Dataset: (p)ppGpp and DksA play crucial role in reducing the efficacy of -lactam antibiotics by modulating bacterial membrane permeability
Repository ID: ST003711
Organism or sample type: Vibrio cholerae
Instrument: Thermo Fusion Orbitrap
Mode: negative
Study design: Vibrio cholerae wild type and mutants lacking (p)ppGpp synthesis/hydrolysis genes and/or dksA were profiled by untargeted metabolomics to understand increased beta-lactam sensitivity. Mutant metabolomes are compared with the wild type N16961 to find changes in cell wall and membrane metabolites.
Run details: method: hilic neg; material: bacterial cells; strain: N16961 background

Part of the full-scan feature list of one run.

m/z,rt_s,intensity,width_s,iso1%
99.9256,90,2.6e4,23,-
112.9879,90,2.5e4,21,-
202.9874,90,2.3e4,20,-
116.9723,90,2.1e4,18,-
134.9433,90,1.8e4,25,-
314.8851,90,1.1e4,12,-
720.4910,90,9.6e3,21,-
172.9579,90,8.6e3,9,-
310.8981,90,8.2e3,12,-
227.0050,90,7.5e3,25,-
114.0195,90,7.3e3,30,-
286.8538,90,7.2e3,7,-
240.9523,90,6.6e3,14,-
298.7568,90,5.6e3,11,-
144.9156,90,4.9e3,9,-
118.9181,92,4.8e4,23,-
340.1264,92,3.9e4,12,-
137.0243,92,3.2e4,12,-
229.9889,92,1.6e4,9,-
160.9412,92,1.4e4,12,-
130.9572,92,1.2e4,51,-
292.8377,92,1.1e4,11,-
282.8089,92,1.0e4,12,-
118.9267,92,1.0e4,21,-
131.0348,92,9.5e3,21,-
280.8117,92,9.4e3,11,-
177.9030,92,7.8e3,12,-
359.7161,92,7.4e3,12,-
364.7729,92,7.4e3,14,-
91.0300,92,7.2e3,39,-
231.9817,92,6.8e3,7,-
145.9496,92,6.6e3,7,-
398.8464,92,6.1e3,12,-
357.7188,92,5.9e3,11,-
169.8772,92,5.6e3,11,-
226.9367,92,5.6e3,12,-
169.0869,92,4.9e3,18,-
174.0230,94,2.8e4,23,-
120.9276,94,2.5e4,14,-
112.9855,94,2.5e4,18,-
